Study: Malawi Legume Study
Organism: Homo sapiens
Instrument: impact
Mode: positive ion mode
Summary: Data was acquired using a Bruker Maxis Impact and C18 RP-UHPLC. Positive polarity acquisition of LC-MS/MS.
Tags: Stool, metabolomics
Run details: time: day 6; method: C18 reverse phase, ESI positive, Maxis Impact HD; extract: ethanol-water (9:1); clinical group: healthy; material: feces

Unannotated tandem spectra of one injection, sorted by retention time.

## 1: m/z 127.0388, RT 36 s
[
127.0393 <100%>
84.9592 <20%>
102.9689 <11%>
114.0281 <5%>
116.9684 <5%>
75.0128 <5%>
109.9558 <5%>
81.0353 <4%>
105.0041 <4%>
]

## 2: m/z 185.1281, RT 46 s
[
185.1261 <100%>
126.0892 <47%>
162.0043 <19%>
144.0632 <14%>
125.0349 <13%>
79.0626 <12%>
143.1212 <11%>
131.9738 <10%>
181.0387 <10%>
170.2176 <9%>
142.9683 <8%>
125.0579 <8%>
143.9610 <8%>
126.0441 <7%>
]

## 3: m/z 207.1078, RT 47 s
[
207.1090 <100%>
105.0282 <15%>
165.1141 <11%>
190.0396 <11%>
183.0256 <10%>
184.9644 <9%>
175.0945 <9%>
89.0413 <8%>
189.1611 <8%>
185.1002 <8%>
194.9935 <7%>
195.0466 <7%>
203.1087 <7%>
143.0518 <7%>
]

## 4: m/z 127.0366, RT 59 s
[
127.0374 <100%>
84.9601 <25%>
97.9925 <4%>
79.0291 <4%>
101.0243 <3%>
108.0393 <3%>
102.9604 <3%>
109.0266 <3%>
]

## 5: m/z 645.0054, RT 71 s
[
491.4828 <100%>
311.9987 <97%>
645.0146 <95%>
535.4292 <79%>
623.8649 <76%>
516.5165 <74%>
171.0778 <68%>
337.1114 <68%>
149.0732 <66%>
285.1306 <66%>
346.3552 <66%>
481.5023 <66%>
603.0334 <66%>
283.1236 <63%>
]

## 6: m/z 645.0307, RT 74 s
[
645.0212 <100%>
149.0623 <80%>
433.3999 <38%>
536.4882 <38%>
302.9639 <36%>
478.9168 <35%>
604.4276 <35%>
549.0143 <34%>
451.5358 <32%>
476.0353 <32%>
373.0651 <29%>
592.9037 <27%>
333.2015 <25%>
552.7672 <25%>
]

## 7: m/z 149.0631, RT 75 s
[
149.0604 <100%>
105.0330 <22%>
88.0789 <4%>
95.0530 <3%>
131.9982 <3%>
147.1133 <2%>
75.0457 <2%>
98.0117 <2%>
119.9155 <2%>
132.9313 <2%>
102.0157 <2%>
90.9018 <2%>
130.0825 <1%>
]

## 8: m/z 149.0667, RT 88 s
[
105.0341 <100%>
128.0179 <9%>
119.0218 <8%>
139.9818 <7%>
]

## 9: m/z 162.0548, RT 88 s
[
162.0532 <100%>
105.0309 <12%>
82.0393 <9%>
133.0105 <8%>
117.0325 <7%>
]

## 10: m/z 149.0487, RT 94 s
[
105.0332 <100%>
106.0430 <20%>
144.0427 <17%>
88.0137 <11%>
108.0015 <10%>
]

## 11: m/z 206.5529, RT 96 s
[
162.0551 <100%>
190.0503 <28%>
105.0323 <21%>
144.0478 <15%>
116.0538 <12%>
195.0382 <10%>
162.0317 <9%>
125.1264 <9%>
164.9975 <9%>
171.0965 <7%>
120.0829 <7%>
141.0942 <7%>
146.0578 <7%>
139.0181 <7%>
]

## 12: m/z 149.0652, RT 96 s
[
105.0329 <100%>
106.0376 <21%>
124.0475 <17%>
78.9962 <17%>
84.0429 <16%>
132.0025 <16%>
137.0417 <15%>
130.0515 <13%>
95.0475 <13%>
107.0852 <12%>
120.9600 <12%>
137.0244 <12%>
84.9515 <11%>
118.9488 <11%>
]

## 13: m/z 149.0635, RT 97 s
[
149.0596 <100%>
105.0341 <26%>
125.0060 <4%>
136.0462 <4%>
138.0315 <4%>
132.0100 <3%>
105.0088 <3%>
89.9357 <3%>
106.0369 <3%>
84.9582 <2%>
]

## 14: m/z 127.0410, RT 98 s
[
127.0387 <100%>
84.9590 <25%>
109.0281 <9%>
120.9720 <4%>
125.0922 <4%>
]

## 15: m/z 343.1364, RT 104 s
[
163.0758 <100%>
105.0311 <19%>
164.0811 <10%>
279.1346 <10%>
198.0770 <9%>
204.9984 <6%>
207.9773 <6%>
126.0430 <6%>
197.0068 <6%>
262.0070 <5%>
284.8396 <5%>
250.9818 <5%>
280.0943 <5%>
124.0386 <5%>
]

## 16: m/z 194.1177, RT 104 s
[
194.1157 <100%>
188.9540 <10%>
135.0424 <10%>
171.0192 <10%>
140.0329 <10%>
179.0437 <10%>
122.0587 <9%>
132.9325 <8%>
169.9626 <7%>
110.0585 <7%>
133.1034 <7%>
183.0579 <6%>
136.9379 <6%>
95.0481 <6%>
]

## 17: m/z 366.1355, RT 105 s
[
366.1361 <100%>
148.0657 <28%>
333.1945 <24%>
171.0001 <23%>
218.8567 <23%>
243.1084 <22%>
277.0776 <22%>
306.9931 <22%>
326.8675 <21%>
100.1118 <20%>
243.0926 <19%>
259.1405 <18%>
357.2239 <18%>
159.1135 <17%>
]

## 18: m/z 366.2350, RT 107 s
[
366.2403 <100%>
209.0914 <22%>
136.0645 <21%>
100.1198 <20%>
220.1497 <20%>
317.9594 <20%>
229.0831 <19%>
274.1113 <19%>
100.0739 <18%>
190.9594 <17%>
306.9913 <16%>
188.8565 <15%>
220.0240 <15%>
230.1146 <15%>
]

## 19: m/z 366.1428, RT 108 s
[
243.1077 <100%>
288.3216 <94%>
245.1697 <76%>
334.0923 <70%>
268.0107 <67%>
321.2040 <67%>
356.3564 <67%>
236.1235 <63%>
234.0023 <61%>
339.2198 <61%>
201.0614 <59%>
307.1972 <59%>
80.9973 <54%>
305.1536 <54%>
]

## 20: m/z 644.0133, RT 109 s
[
644.0067 <100%>
147.0743 <12%>
511.9457 <12%>
454.1707 <11%>
337.1007 <10%>
345.0657 <10%>
461.4245 <10%>
494.9721 <10%>
536.3875 <10%>
617.8551 <10%>
540.9235 <9%>
601.3357 <9%>
303.1468 <9%>
599.4443 <9%>
]

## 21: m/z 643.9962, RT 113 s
[
314.1655 <100%>
535.5291 <100%>
300.0264 <95%>
173.1286 <93%>
625.3267 <78%>
459.2928 <73%>
149.0212 <71%>
455.0627 <68%>
619.5324 <66%>
378.8906 <63%>
501.8810 <61%>
351.1277 <59%>
473.9806 <59%>
561.0336 <59%>
]

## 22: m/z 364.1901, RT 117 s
[
248.1004 <100%>
189.1460 <84%>
187.1026 <82%>
216.0632 <80%>
298.1425 <80%>
320.9821 <78%>
303.1046 <69%>
327.1631 <67%>
334.9141 <64%>
256.1165 <62%>
276.9529 <62%>
120.0727 <58%>
270.1520 <58%>
229.1339 <56%>
]

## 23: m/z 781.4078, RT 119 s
[
781.4070 <100%>
187.1085 <47%>
367.1938 <25%>
199.1085 <20%>
355.2002 <18%>
553.2971 <14%>
398.0479 <12%>
269.1214 <9%>
327.1274 <9%>
583.0132 <9%>
425.2030 <8%>
513.5707 <8%>
172.1182 <8%>
281.0040 <8%>
]

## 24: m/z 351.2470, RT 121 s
[
206.1162 <100%>
351.2451 <35%>
207.1209 <19%>
329.3810 <17%>
173.1275 <16%>
202.1920 <14%>
328.8535 <11%>
185.1633 <11%>
124.9939 <11%>
136.0733 <10%>
151.0508 <10%>
132.0712 <9%>
318.8752 <8%>
105.0309 <8%>
]

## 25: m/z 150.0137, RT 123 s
[
105.0329 <100%>
150.0113 <53%>
146.0318 <26%>
128.0216 <25%>
106.0368 <17%>
99.0033 <14%>
116.9672 <10%>
148.0232 <10%>
]

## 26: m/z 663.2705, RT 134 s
[
343.1302 <100%>
344.1353 <26%>
345.1205 <13%>
213.1270 <9%>
210.0867 <6%>
217.1227 <6%>
661.3906 <6%>
287.0580 <6%>
168.0684 <5%>
256.1965 <5%>
578.8625 <5%>
337.1085 <5%>
505.7973 <5%>
531.2205 <5%>
]

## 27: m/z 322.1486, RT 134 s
[
191.0836 <100%>
303.1391 <40%>
114.0535 <21%>
149.0737 <15%>
174.0566 <13%>
192.0867 <12%>
120.0465 <11%>
159.0565 <8%>
132.0468 <7%>
103.0239 <5%>
121.0482 <5%>
115.0588 <5%>
175.0634 <5%>
102.0374 <5%>
]

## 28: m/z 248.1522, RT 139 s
[
225.0904 <100%>
248.1528 <88%>
155.1162 <30%>
229.1986 <24%>
226.0943 <16%>
182.0730 <14%>
112.1127 <12%>
210.0683 <10%>
240.1421 <10%>
230.1359 <9%>
119.0484 <7%>
169.1061 <7%>
179.0852 <7%>
218.1339 <7%>
]

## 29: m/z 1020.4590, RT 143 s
[
1020.4567 <100%>
213.1219 <57%>
874.3973 <20%>
301.1299 <18%>
204.0872 <16%>
270.1428 <15%>
875.4120 <14%>
273.1377 <13%>
384.1620 <12%>
284.1003 <12%>
671.3200 <11%>
672.3137 <11%>
213.0880 <10%>
186.0750 <10%>
]

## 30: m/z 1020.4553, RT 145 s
[
1020.4576 <100%>
213.1215 <56%>
671.3157 <55%>
301.1269 <36%>
874.4008 <29%>
504.2128 <20%>
605.2535 <20%>
875.3792 <19%>
371.1867 <19%>
273.1331 <18%>
270.1438 <17%>
204.0863 <14%>
394.1683 <13%>
662.2791 <12%>
]

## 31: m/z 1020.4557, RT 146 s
[
213.1222 <100%>
1020.4462 <94%>
671.3150 <30%>
204.0854 <25%>
874.3911 <23%>
301.1298 <21%>
371.1942 <21%>
270.1486 <20%>
672.3029 <18%>
441.1867 <17%>
159.0910 <16%>
672.3302 <15%>
673.3269 <15%>
875.4066 <14%>
]

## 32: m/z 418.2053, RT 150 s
[
253.1571 <100%>
236.1295 <96%>
123.0439 <43%>
418.2031 <31%>
254.1587 <29%>
237.1296 <20%>
165.0497 <16%>
124.0492 <9%>
348.1118 <7%>
341.2264 <6%>
237.0695 <6%>
242.1469 <6%>
251.0977 <5%>
412.1813 <5%>
]

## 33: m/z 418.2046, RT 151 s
[
236.1282 <100%>
253.1561 <98%>
418.2056 <58%>
123.0432 <40%>
254.1599 <22%>
165.0568 <19%>
389.0311 <7%>
288.9726 <7%>
286.1479 <7%>
141.0151 <7%>
245.1823 <7%>
376.6637 <7%>
235.1436 <6%>
392.9305 <6%>
]

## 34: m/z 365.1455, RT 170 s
[
192.0998 <100%>
86.0968 <54%>
256.1655 <50%>
361.0243 <44%>
363.1667 <44%>
251.0284 <43%>
302.0847 <43%>
170.0315 <40%>
265.1526 <39%>
323.9898 <39%>
267.0382 <37%>
347.7226 <37%>
201.1186 <34%>
244.0198 <34%>
]

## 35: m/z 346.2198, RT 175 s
[
164.0772 <100%>
241.1471 <80%>
324.1137 <72%>
257.1398 <70%>
123.0879 <67%>
256.0606 <65%>
334.8195 <63%>
287.0965 <62%>
287.1502 <58%>
227.0770 <53%>
257.9822 <53%>
288.0876 <53%>
159.0917 <52%>
265.0627 <52%>
]

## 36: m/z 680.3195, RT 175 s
[
365.1346 <100%>
337.1038 <74%>
229.1526 <38%>
366.1344 <20%>
477.1222 <16%>
607.2935 <15%>
402.0699 <14%>
342.2039 <14%>
159.0921 <13%>
219.1259 <12%>
584.8094 <12%>
338.1000 <12%>
323.2024 <10%>
136.0759 <9%>
]

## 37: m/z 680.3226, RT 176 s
[
365.1369 <100%>
337.1034 <84%>
229.1527 <39%>
366.1336 <28%>
338.1056 <19%>
607.2800 <18%>
169.0976 <14%>
607.3083 <13%>
245.0654 <13%>
607.4664 <13%>
607.7949 <13%>
335.0436 <11%>
574.2787 <10%>
601.0936 <10%>
]

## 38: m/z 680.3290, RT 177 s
[
365.1342 <100%>
337.1093 <40%>
366.1361 <35%>
338.1147 <23%>
205.1071 <11%>
283.1234 <11%>
354.8151 <11%>
216.0406 <10%>
523.8817 <9%>
266.0891 <9%>
347.1367 <9%>
669.6930 <9%>
590.1030 <9%>
654.7799 <9%>
]

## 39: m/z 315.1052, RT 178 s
[
149.0588 <100%>
105.0320 <13%>
150.0637 <11%>
149.0313 <4%>
213.0349 <2%>
]

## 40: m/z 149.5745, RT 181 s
[
105.0332 <100%>
85.0469 <14%>
146.0603 <13%>
148.0361 <12%>
132.0036 <12%>
90.9027 <10%>
121.0637 <7%>
]

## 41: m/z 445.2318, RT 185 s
[
445.2383 <100%>
250.1434 <82%>
137.0621 <67%>
267.1692 <49%>
251.1467 <19%>
268.1727 <18%>
122.0385 <11%>
123.0840 <10%>
84.9567 <10%>
180.0957 <10%>
351.9334 <9%>
259.2129 <8%>
297.1477 <8%>
303.1751 <8%>
]

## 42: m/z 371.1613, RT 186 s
[
371.1597 <100%>
278.9892 <7%>
324.8785 <7%>
344.1656 <7%>
367.2945 <7%>
223.1405 <6%>
120.0706 <6%>
159.0881 <6%>
242.9855 <6%>
257.0660 <6%>
351.1697 <6%>
264.1392 <5%>
301.1755 <5%>
313.1284 <5%>
]

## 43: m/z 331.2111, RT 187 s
[
149.0596 <100%>
331.2112 <67%>
150.0614 <14%>
149.0287 <9%>
314.2096 <7%>
329.1968 <7%>
313.2132 <6%>
253.2019 <5%>
137.0121 <5%>
150.0944 <5%>
159.1176 <5%>
105.0306 <5%>
298.2238 <4%>
321.1409 <4%>
]

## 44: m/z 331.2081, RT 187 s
[
149.0594 <100%>
331.2094 <93%>
150.0621 <13%>
329.1915 <12%>
270.1588 <4%>
241.0987 <3%>
105.0353 <3%>
147.1227 <3%>
109.9393 <3%>
168.9839 <2%>
148.1052 <2%>
163.0529 <2%>
251.9853 <2%>
183.1050 <2%>
]

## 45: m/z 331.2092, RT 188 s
[
331.2086 <100%>
149.0589 <94%>
329.1891 <11%>
150.0625 <4%>
315.1304 <3%>
105.0333 <3%>
308.2118 <3%>
319.9382 <3%>
225.1984 <2%>
295.0517 <2%>
255.1144 <2%>
263.0743 <2%>
291.0186 <2%>
180.0066 <2%>
]

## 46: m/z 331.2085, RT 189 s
[
331.2094 <100%>
149.0591 <85%>
329.1954 <8%>
150.0632 <7%>
105.0340 <4%>
171.0114 <2%>
314.0878 <2%>
256.1006 <2%>
272.0771 <2%>
322.2427 <2%>
227.0533 <2%>
106.0385 <2%>
303.0743 <2%>
285.0671 <2%>
]

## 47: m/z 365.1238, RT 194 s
[
235.9643 <100%>
272.1275 <90%>
97.0596 <83%>
210.9067 <78%>
273.2065 <78%>
285.0737 <76%>
81.0706 <73%>
119.0491 <71%>
182.1100 <71%>
192.0724 <71%>
306.9980 <71%>
190.0706 <68%>
237.9875 <68%>
247.0620 <68%>
]

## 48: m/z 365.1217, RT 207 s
[
149.0639 <100%>
203.0255 <100%>
343.1656 <94%>
102.0192 <90%>
220.0805 <90%>
166.0849 <87%>
247.0700 <84%>
254.1649 <84%>
261.1274 <81%>
339.1264 <81%>
107.0255 <77%>
138.0232 <77%>
295.0323 <77%>
360.8146 <77%>
]

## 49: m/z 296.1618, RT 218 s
[
296.1654 <100%>
124.0750 <60%>
211.1228 <55%>
125.0821 <46%>
285.1544 <25%>
239.1565 <24%>
265.1358 <19%>
196.0985 <18%>
210.1155 <18%>
204.1100 <16%>
232.0517 <15%>
269.1268 <15%>
181.0856 <15%>
281.1377 <15%>
]

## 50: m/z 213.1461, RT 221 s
[
213.1455 <100%>
137.0961 <13%>
202.0757 <11%>
193.9660 <11%>
209.9984 <10%>
84.9621 <10%>
167.9500 <9%>
140.1046 <8%>
102.9664 <8%>
137.0591 <8%>
139.8919 <8%>
99.1365 <8%>
152.9457 <7%>
98.9754 <6%>
]

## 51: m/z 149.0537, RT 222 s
[
105.0326 <100%>
128.0532 <20%>
132.0068 <15%>
106.0383 <10%>
130.0072 <8%>
]

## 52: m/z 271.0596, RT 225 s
[
271.0635 <100%>
215.0693 <13%>
153.0149 <13%>
181.0918 <10%>
169.0644 <9%>
191.1778 <9%>
243.0232 <8%>
215.1409 <7%>
219.0692 <7%>
261.1436 <6%>
143.0853 <6%>
197.0611 <6%>
206.0473 <6%>
230.0654 <6%>
]

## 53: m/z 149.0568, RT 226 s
[
149.0596 <100%>
105.0345 <23%>
137.0514 <4%>
117.0540 <3%>
95.0479 <2%>
130.0835 <2%>
106.0354 <2%>
]

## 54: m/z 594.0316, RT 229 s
[
343.1656 <100%>
591.3170 <55%>
592.3210 <29%>
344.1678 <28%>
467.2365 <5%>
345.1734 <4%>
211.1237 <3%>
466.2335 <3%>
269.1256 <3%>
225.1390 <2%>
283.1443 <2%>
]

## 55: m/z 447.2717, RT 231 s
[
447.2703 <100%>
411.7030 <13%>
130.1576 <12%>
365.0944 <11%>
344.0081 <11%>
290.1097 <9%>
353.2514 <9%>
407.0558 <9%>
291.0822 <9%>
294.1159 <8%>
116.9848 <8%>
149.0266 <8%>
309.1653 <8%>
445.0013 <8%>
]

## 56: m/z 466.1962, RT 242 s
[
466.2025 <100%>
397.3204 <21%>
343.1475 <16%>
432.1454 <16%>
301.1512 <15%>
312.9303 <14%>
406.1769 <14%>
463.2866 <14%>
411.2921 <14%>
246.0497 <14%>
434.1985 <13%>
364.1333 <12%>
85.0488 <12%>
302.1035 <12%>
]

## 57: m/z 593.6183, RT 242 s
[
343.1656 <100%>
591.3193 <63%>
344.1677 <24%>
467.2332 <6%>
269.1265 <5%>
466.2303 <4%>
211.1246 <4%>
345.1693 <3%>
468.2465 <3%>
210.1156 <3%>
89.0606 <3%>
124.0807 <3%>
355.2627 <3%>
177.1146 <2%>
]

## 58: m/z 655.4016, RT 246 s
[
337.1047 <100%>
338.1066 <65%>
177.1127 <38%>
339.1071 <32%>
133.0885 <25%>
199.1234 <20%>
168.1101 <12%>
553.1220 <11%>
102.0639 <11%>
177.0254 <10%>
240.1188 <10%>
221.1472 <10%>
243.8095 <10%>
129.1049 <9%>
]

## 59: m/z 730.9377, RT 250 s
[
133.0847 <100%>
177.1139 <73%>
188.1045 <55%>
146.0938 <47%>
730.9370 <43%>
124.0812 <42%>
89.0603 <36%>
299.1387 <34%>
265.1661 <31%>
221.1371 <30%>
199.1294 <22%>
87.0425 <22%>
131.0682 <20%>
373.9913 <19%>
]

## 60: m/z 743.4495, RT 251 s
[
133.0835 <100%>
89.0582 <91%>
177.1095 <85%>
87.0432 <55%>
146.0943 <42%>
199.1265 <40%>
243.1517 <38%>
124.0792 <34%>
583.2552 <33%>
221.1346 <32%>
155.1006 <28%>
131.0678 <27%>
297.1215 <25%>
190.1191 <25%>
]
